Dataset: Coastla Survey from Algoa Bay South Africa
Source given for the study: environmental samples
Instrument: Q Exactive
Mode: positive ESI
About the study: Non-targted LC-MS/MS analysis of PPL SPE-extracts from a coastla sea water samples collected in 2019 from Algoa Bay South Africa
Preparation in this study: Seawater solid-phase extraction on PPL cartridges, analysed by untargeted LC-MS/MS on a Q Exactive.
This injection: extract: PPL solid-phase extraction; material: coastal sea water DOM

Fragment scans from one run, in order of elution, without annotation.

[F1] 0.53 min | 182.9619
# Peak m/z,RA
116.988,8
134.999,100
144.983,10
153.009,33
162.994,68
172.978,22

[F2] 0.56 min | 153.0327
# Peak m/z,RA
84.012,14
88.991,15
100.025,3
102.022,66
107.001,37
112.006,15
120.033,10
125.011,4
129.995,11
130.017,100
131.996,8
138.999,19
141.001,33
142.000,10
148.027,8
150.007,40
151.005,11

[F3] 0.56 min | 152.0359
# Peak m/z,RA
83.015,11
87.994,10
100.025,21
101.025,50
105.003,11
106.004,27
111.010,14
119.990,18
128.019,17
128.995,58
129.020,90
130.997,37
131.996,35
138.000,63
140.002,100
141.001,99
149.008,67
150.007,67

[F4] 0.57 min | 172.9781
# Peak m/z,RA
86.993,4
100.025,4
105.004,13
128.995,4
131.996,8
134.999,9
138.001,15
140.003,4
141.001,38
144.983,3
149.008,12
149.940,4
150.007,100
152.965,4
159.012,4
162.994,28
168.027,4
172.978,5

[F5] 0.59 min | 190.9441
# Peak m/z,RA
82.065,8
84.961,12
86.993,20
105.004,43
128.019,15
152.966,13
180.960,100
190.945,13

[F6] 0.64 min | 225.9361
# Peak m/z,RA
100.025,6
105.004,7
128.019,41
130.017,23
137.012,7
138.013,24
147.997,7
161.940,22
165.006,15
166.008,71
179.950,18
184.018,6
192.986,8
202.921,100
202.969,6
220.931,69
220.981,21
225.936,32

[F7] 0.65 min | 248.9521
# Peak m/z,RA
86.993,4
96.922,4
100.025,5
105.004,6
110.009,8
112.006,4
128.019,42
129.020,4
130.017,22
156.975,15
174.985,8
202.920,100
211.953,10
216.978,12
220.931,66
225.936,82
234.989,5
243.948,15

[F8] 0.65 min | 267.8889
# Peak m/z,RA
84.960,9
86.993,8
100.025,13
105.004,13
110.009,14
128.019,100
130.017,11
136.062,70
146.030,9
154.978,6
201.926,8
207.964,6
214.981,8
219.937,5
225.974,7
244.873,63
262.884,49
267.889,40

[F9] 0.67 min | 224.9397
# Peak m/z,RA
137.012,34
146.996,10
155.022,8
165.007,100
183.017,9
201.924,5
219.935,3

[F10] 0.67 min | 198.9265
# Peak m/z,RA
80.948,8
84.960,36
101.004,26
102.971,8
105.004,6
120.878,6
137.012,10
138.993,7
156.975,24
157.976,27
162.007,6
174.985,16
175.986,17
179.033,25
181.030,12
183.904,10
197.044,5
198.927,100

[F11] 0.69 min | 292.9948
# Peak m/z,RA
136.967,6
154.978,83
172.988,44
214.981,100
232.991,43

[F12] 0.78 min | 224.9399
# Peak m/z,RA
84.960,4
128.019,5
129.020,7
136.000,10
137.012,15
146.996,4
163.995,8
165.007,44
173.979,5
190.989,5
191.990,36
201.924,20
201.974,22
210.952,20
218.984,9
219.936,15
219.985,100
224.938,10

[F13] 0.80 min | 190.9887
# Peak m/z,RA
84.960,29
86.993,16
102.971,7
105.004,40
128.020,12
134.999,4
135.080,5
139.009,4
145.101,9
149.096,3
152.965,9
162.994,6
168.005,4
170.976,6
172.979,6
173.096,4
180.960,100
190.989,40

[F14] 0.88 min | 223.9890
# Peak m/z,RA
128.019,10
134.999,11
153.009,3
162.994,8
172.978,7
190.989,36
200.923,17
200.973,23
218.935,11
218.984,100

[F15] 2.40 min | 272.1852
# Peak m/z,RA
81.070,10
85.065,32
93.070,12
95.050,9
99.045,24
119.086,40
127.075,17
137.096,38
151.112,9
154.122,11
161.133,11
196.133,10
207.137,26
214.144,100
219.102,9
225.148,13
254.175,16
272.189,63

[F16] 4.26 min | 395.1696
# Peak m/z,RA
95.050,12
109.065,9
161.096,10
169.101,10
175.112,9
197.133,10
215.107,11
225.128,14
229.124,9
271.132,11
313.144,18
317.138,10
331.156,11
359.147,23
377.122,12
377.159,26
378.160,16
395.168,100

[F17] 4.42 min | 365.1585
# Peak m/z,RA
95.050,13
109.065,15
143.086,13
171.117,12
199.112,13
226.046,15
227.107,15
241.122,18
255.138,14
259.133,13
283.133,14
301.144,21
319.157,15
329.138,14
329.175,16
347.151,37
347.186,13
365.158,100

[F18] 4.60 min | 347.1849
# Peak m/z,RA
95.050,40
97.065,43
119.086,40
131.086,40
143.086,46
145.101,54
147.081,39
161.096,41
229.123,39
241.123,53
255.138,49
283.134,54
283.170,50
301.145,61
301.181,40
311.129,54
329.140,100
329.177,83

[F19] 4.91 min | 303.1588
# Peak m/z,RA
93.070,25
105.070,23
107.086,22
121.065,19
123.044,19
145.102,19
149.060,73
151.075,21
157.101,19
177.055,21
191.107,27
239.144,19
243.138,22
257.155,19
261.149,98
285.118,23
285.150,31
303.163,100

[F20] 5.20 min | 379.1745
# Peak m/z,RA
91.055,10
119.086,11
121.065,11
121.101,10
123.081,10
157.101,10
181.050,30
213.127,9
227.143,10
255.138,10
297.149,13
315.159,19
317.173,9
333.134,12
343.154,20
361.125,13
361.165,34
379.173,100

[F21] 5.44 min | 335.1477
# Peak m/z,RA
93.070,17
95.086,15
107.086,16
109.102,17
119.086,14
173.096,15
201.127,15
215.108,13
229.123,15
243.138,20
271.134,17
271.168,19
289.145,21
299.099,17
299.160,15
317.138,30
317.175,28
335.147,100

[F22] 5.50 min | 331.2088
# Peak m/z,RA
95.050,2
105.070,2
107.086,2
109.065,2
119.086,2
143.086,2
145.101,2
157.101,2
159.117,2
161.096,2
171.117,2
183.117,2
267.138,2
285.150,2
295.170,2
313.145,4
313.181,3
331.210,100

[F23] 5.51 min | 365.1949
# Peak m/z,RA
81.071,9
95.050,10
107.086,9
109.065,10
119.086,10
123.081,11
131.085,13
145.101,10
161.096,9
255.138,10
273.149,9
301.144,17
311.164,9
329.137,14
329.170,16
347.149,24
347.181,22
365.194,100

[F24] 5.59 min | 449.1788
# Peak m/z,RA
95.050,53
95.086,71
107.086,67
109.065,64
121.065,60
123.081,77
125.060,70
133.101,63
135.081,60
137.096,52
145.101,54
149.096,56
161.096,81
163.076,54
171.117,65
351.216,51
431.165,84
431.211,100

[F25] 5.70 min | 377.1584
# Peak m/z,RA
81.070,9
95.086,8
107.086,9
109.065,8
119.086,11
133.101,8
183.117,9
239.143,8
267.137,8
285.149,11
313.144,10
313.180,8
331.153,8
341.138,7
341.174,9
359.148,22
359.186,15
377.156,100

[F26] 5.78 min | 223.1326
# Peak m/z,RA
83.086,13
93.070,14
105.070,13
107.086,44
119.086,23
121.101,20
125.096,19
145.101,26
149.060,17
159.117,25
163.112,39
165.091,16
167.070,26
177.127,20
181.122,19
187.112,15
205.122,47
223.132,100

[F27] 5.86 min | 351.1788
# Peak m/z,RA
95.050,8
107.086,10
109.065,8
109.102,9
119.086,8
121.101,11
133.101,9
145.101,13
159.117,9
185.133,8
269.154,8
287.164,12
315.159,16
315.196,8
333.132,10
333.169,18
333.206,12
351.178,100

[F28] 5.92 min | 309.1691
# Peak m/z,RA
83.050,17
95.086,33
97.065,30
107.086,25
111.044,60
113.096,32
119.086,26
133.101,18
135.117,20
137.096,45
139.039,93
155.107,72
159.117,18
205.123,18
245.153,20
273.148,27
291.159,71
309.168,100

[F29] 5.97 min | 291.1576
# Peak m/z,RA
101.060,11
105.070,10
107.086,15
119.086,11
133.101,11
145.101,13
147.117,11
149.096,11
157.102,13
171.117,15
173.133,12
185.133,11
189.127,11
233.154,15
273.115,11
273.149,19
273.185,15
291.158,100

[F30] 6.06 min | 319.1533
# Peak m/z,RA
93.070,8
95.086,8
107.086,9
119.086,9
131.086,9
145.101,10
157.101,9
171.117,10
185.133,8
213.127,10
227.142,9
231.138,8
255.138,10
259.134,9
273.149,11
301.143,17
301.180,13
319.152,100

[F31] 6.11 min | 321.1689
# Peak m/z,RA
107.086,11
109.101,10
119.086,9
133.101,8
145.101,10
159.117,8
173.096,8
187.112,8
201.127,8
215.143,9
243.139,8
257.154,17
261.110,11
275.165,11
285.148,12
303.123,8
303.159,27
321.168,100

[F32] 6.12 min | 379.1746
# Peak m/z,RA
81.071,13
93.070,14
95.050,17
109.102,19
119.086,15
133.101,14
161.096,13
163.112,13
173.096,18
199.112,14
203.107,13
297.148,17
315.159,29
333.166,25
343.153,20
361.163,33
361.203,21
379.172,100

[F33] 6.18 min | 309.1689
# Peak m/z,RA
95.050,13
95.086,24
97.065,22
107.086,14
109.065,14
109.101,26
111.044,100
113.096,29
119.086,17
133.101,16
135.117,14
137.096,30
155.107,67
171.117,17
245.154,16
273.149,23
291.159,52
309.168,93

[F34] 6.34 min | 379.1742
# Peak m/z,RA
93.071,9
95.050,11
95.086,9
107.086,10
109.102,10
119.086,11
133.102,10
135.081,9
149.096,9
255.138,10
269.154,9
315.159,16
333.170,11
343.155,11
343.191,10
361.162,17
361.200,9
379.173,100

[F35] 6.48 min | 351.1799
# Peak m/z,RA
93.070,24
107.086,24
109.065,24
109.101,20
119.086,21
121.101,19
123.081,19
133.101,19
149.096,22
151.075,20
157.101,20
171.117,20
287.162,25
315.159,23
315.196,19
333.169,42
333.206,29
351.178,100

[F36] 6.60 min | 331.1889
# Peak m/z,RA
81.070,8
93.070,6
95.086,7
107.086,9
109.065,9
119.086,9
121.102,7
131.085,6
143.086,6
147.080,9
157.101,6
169.101,6
171.117,6
273.146,17
285.186,7
313.143,9
313.180,14
331.188,100

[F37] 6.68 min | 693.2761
# Peak m/z,RA
180.066,4
206.046,6
226.112,5
239.118,8
241.097,18
241.133,14
254.105,8
259.145,7
267.082,5
267.112,32
285.123,100
314.179,4
326.091,5
339.098,24
373.139,7
399.119,20
438.202,9
675.268,7

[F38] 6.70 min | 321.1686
# Peak m/z,RA
95.086,7
107.086,7
109.065,6
119.086,6
121.101,6
123.081,5
133.101,6
145.101,6
159.117,6
201.128,5
243.138,7
257.153,8
261.149,7
263.125,7
275.165,7
303.159,18
303.195,6
321.168,100

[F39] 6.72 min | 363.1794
# Peak m/z,RA
81.070,11
95.086,10
105.070,10
107.086,14
109.065,9
109.101,11
119.086,11
145.101,9
147.081,9
257.154,10
271.169,9
281.153,9
299.161,13
303.160,10
317.173,12
327.160,14
345.169,40
363.177,100

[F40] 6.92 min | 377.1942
# Peak m/z,RA
93.070,4
105.070,4
107.086,5
109.065,4
109.101,4
119.086,4
131.086,4
145.101,4
155.070,4
161.096,3
171.117,3
187.112,3
313.179,4
335.145,4
341.175,3
359.186,7
359.222,3
377.193,100

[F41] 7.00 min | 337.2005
# Peak m/z,RA
79.055,49
81.070,59
91.055,56
93.070,67
95.086,45
105.070,57
107.086,56
119.086,70
121.065,45
121.101,49
133.101,54
135.081,61
145.101,48
147.080,62
161.096,51
163.112,66
245.153,64
337.199,100

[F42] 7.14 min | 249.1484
# Peak m/z,RA
93.070,32
95.050,33
105.070,29
107.086,33
109.029,69
109.065,32
119.086,38
121.101,35
133.101,26
143.085,26
145.101,31
149.096,29
171.117,29
189.127,53
203.143,28
207.137,29
231.138,79
249.147,100

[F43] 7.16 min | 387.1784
# Peak m/z,RA
81.070,7
85.066,5
93.070,10
105.070,6
107.086,8
109.065,6
111.081,8
121.102,5
131.086,7
145.101,8
161.097,5
175.112,5
211.112,5
287.147,11
323.165,5
369.169,10
369.207,5
387.178,100

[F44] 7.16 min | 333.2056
# Peak m/z,RA
93.071,11
95.086,18
105.070,12
107.086,25
109.101,15
119.086,17
121.102,12
133.101,14
135.081,18
145.101,13
149.096,17
159.116,11
161.096,11
287.164,12
297.185,14
315.158,18
315.196,19
333.204,100

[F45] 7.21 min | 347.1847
# Peak m/z,RA
81.071,10
95.050,9
95.086,10
107.086,14
109.065,9
109.102,13
119.086,9
133.101,11
135.081,17
145.101,10
149.096,10
157.101,8
159.117,9
255.175,9
283.169,10
311.165,13
329.175,29
347.184,100

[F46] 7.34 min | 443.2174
# Peak m/z,RA
81.070,4
95.086,3
100.040,6
107.086,4
109.102,3
116.071,100
119.085,5
135.080,13
143.085,3
145.101,7
147.081,6
161.096,13
171.116,3
173.096,33
234.112,100
401.207,14
425.206,29
443.213,62

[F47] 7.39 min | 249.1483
# Peak m/z,RA
79.055,17
81.070,21
93.070,18
95.050,18
107.086,29
111.044,16
111.081,21
119.086,24
133.101,19
137.060,100
137.095,15
145.101,16
165.091,19
185.132,16
189.127,23
203.143,22
231.138,34
249.147,78

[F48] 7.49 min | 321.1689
# Peak m/z,RA
81.070,21
93.070,21
95.086,34
107.086,22
109.102,36
119.086,21
121.102,21
131.085,18
133.101,18
145.101,32
151.076,19
187.147,27
229.157,27
257.154,24
275.164,20
285.149,19
303.159,52
321.168,100

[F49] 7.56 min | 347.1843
# Peak m/z,RA
80.948,13
83.050,10
84.081,12
93.070,12
95.050,11
107.086,17
109.102,15
119.086,13
135.081,13
145.101,12
147.081,10
159.117,10
171.118,10
283.170,13
301.180,12
311.164,15
329.174,25
347.184,100

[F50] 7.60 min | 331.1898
# Peak m/z,RA
81.070,8
95.050,7
95.086,6
105.070,6
107.086,7
109.065,6
119.086,7
123.081,8
135.081,7
145.101,6
147.080,6
151.075,7
159.081,6
177.090,7
271.169,7
285.185,9
313.179,20
331.189,100

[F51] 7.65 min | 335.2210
# Peak m/z,RA
91.055,25
93.070,28
95.086,24
107.086,28
109.102,33
119.086,29
121.101,22
123.081,24
133.101,25
157.101,24
159.117,32
171.116,22
173.096,22
189.127,35
299.200,27
317.174,33
317.211,28
335.219,100

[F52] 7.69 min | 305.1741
# Peak m/z,RA
81.070,13
95.086,15
107.086,17
109.102,15
119.086,13
121.101,13
135.081,30
151.076,21
161.096,16
163.075,80
179.107,19
187.112,13
203.107,13
205.122,66
221.117,30
245.154,19
287.164,30
305.173,100

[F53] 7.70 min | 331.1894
# Peak m/z,RA
81.070,10
93.070,10
95.050,13
105.070,10
107.086,10
109.065,12
109.102,8
119.086,9
121.101,10
123.081,8
133.101,10
145.101,8
159.117,8
229.123,8
295.169,9
313.144,8
313.180,25
331.189,100

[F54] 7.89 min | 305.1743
# Peak m/z,RA
95.086,17
107.086,17
121.065,17
135.081,31
145.101,15
149.096,16
159.117,18
163.075,90
177.127,16
179.107,18
187.111,20
205.122,85
221.117,44
229.123,16
245.153,29
247.132,27
287.164,33
305.173,100

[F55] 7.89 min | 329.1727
# Peak m/z,RA
81.070,6
85.029,12
95.049,8
95.086,6
105.070,5
107.086,5
109.065,5
119.085,5
121.065,4
133.101,6
175.075,9
191.070,5
227.107,6
271.130,7
283.169,9
311.164,11
311.202,5
329.172,100

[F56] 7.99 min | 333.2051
# Peak m/z,RA
81.070,18
93.070,17
95.086,14
105.070,13
107.086,19
109.065,13
109.101,16
119.086,19
121.102,13
133.101,15
135.081,18
145.101,17
147.117,13
165.091,13
297.184,14
315.159,22
315.195,30
333.205,100

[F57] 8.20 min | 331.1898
# Peak m/z,RA
81.070,9
93.070,8
95.086,11
105.070,10
107.086,13
109.101,12
119.086,14
131.086,9
133.101,12
135.080,8
157.101,9
159.117,9
161.096,9
177.090,8
271.169,9
285.185,11
313.179,17
331.189,100

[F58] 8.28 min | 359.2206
# Peak m/z,RA
93.070,17
95.050,24
105.070,15
107.086,12
109.101,16
119.086,15
121.101,13
133.101,15
145.101,12
147.080,15
149.096,18
159.080,13
159.117,12
243.138,25
281.189,24
299.200,12
341.211,15
359.219,100

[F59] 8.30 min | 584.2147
# Peak m/z,RA
81.070,3
136.112,23
218.094,5
218.115,100
314.132,3
389.089,83
584.212,23

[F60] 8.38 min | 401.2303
# Peak m/z,RA
81.071,10
93.070,10
95.086,9
107.086,10
109.102,12
119.086,9
121.101,10
123.081,8
131.086,8
133.101,7
135.080,8
145.102,14
149.096,9
157.101,8
159.117,12
171.117,8
383.220,10
401.230,100

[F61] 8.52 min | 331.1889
# Peak m/z,RA
81.070,10
85.029,10
93.070,10
95.049,8
95.086,8
105.070,9
107.086,10
109.065,8
109.101,11
113.060,13
119.086,7
131.086,7
145.101,10
157.101,7
171.117,8
313.179,12
313.217,7
331.188,100

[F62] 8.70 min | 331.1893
# Peak m/z,RA
81.070,13
93.070,11
95.086,15
105.070,14
107.086,14
109.102,12
119.086,12
121.101,11
125.096,10
135.080,13
145.101,12
157.102,10
183.117,10
257.950,25
271.170,14
285.185,11
313.180,19
331.189,100

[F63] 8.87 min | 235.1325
# Peak m/z,RA
81.070,29
83.050,33
93.070,46
95.050,32
95.086,30
97.065,27
105.070,38
109.065,30
119.086,45
125.060,89
131.086,29
133.101,42
135.081,52
147.117,31
157.101,27
171.117,26
175.112,63
235.131,100

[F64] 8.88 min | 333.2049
# Peak m/z,RA
81.070,46
83.050,19
95.050,25
95.086,21
105.070,25
107.086,20
109.065,41
109.102,23
119.086,20
125.060,30
131.085,18
135.081,20
161.096,19
175.111,19
205.123,18
235.132,21
315.196,30
333.204,100

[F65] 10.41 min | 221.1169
# Peak m/z,RA
81.070,81
93.070,11
95.086,57
105.070,14
107.086,13
109.101,29
119.085,17
121.101,13
123.117,12
133.101,14
137.060,21
147.117,12
161.096,100
165.055,94
175.112,29
179.107,87
203.106,21
221.116,84

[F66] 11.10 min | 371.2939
# Peak m/z,RA
75.027,3
81.070,5
91.058,100
93.037,4
95.086,4
107.086,4
109.102,6
114.073,5
159.117,4
167.055,4
266.999,5
268.978,31
283.030,3
285.009,78
299.061,10
303.020,18
355.070,37
371.295,4

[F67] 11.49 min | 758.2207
# Peak m/z,RA
91.058,37
149.045,24
167.055,34
221.084,11
225.043,22
227.021,6
239.095,25
281.051,13
283.030,6
285.009,10
299.062,100
342.997,4
344.976,17
355.069,12
359.028,34
415.037,12
429.087,7
503.107,3

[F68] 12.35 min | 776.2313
# Peak m/z,RA
91.058,90
149.045,22
167.055,27
223.063,30
225.043,31
268.978,25
281.051,12
283.030,9
285.009,71
299.061,100
303.019,14
341.018,9
344.974,8
355.070,98
359.028,64
371.100,22
373.081,11
429.088,18

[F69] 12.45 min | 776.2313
# Peak m/z,RA
91.058,58
149.045,18
167.055,21
223.063,26
225.043,23
268.978,13
281.050,12
283.029,7
285.010,47
297.082,8
299.062,88
303.020,6
355.070,100
359.028,56
371.101,32
373.080,14
429.089,28
445.120,6

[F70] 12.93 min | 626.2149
# Peak m/z,RA
91.058,71
149.045,9
167.055,13
223.064,49
225.043,40
227.022,10
268.978,19
281.051,11
283.030,7
285.009,62
297.082,6
299.062,74
303.020,11
355.070,100
359.028,39
371.101,24
373.080,13
429.089,13
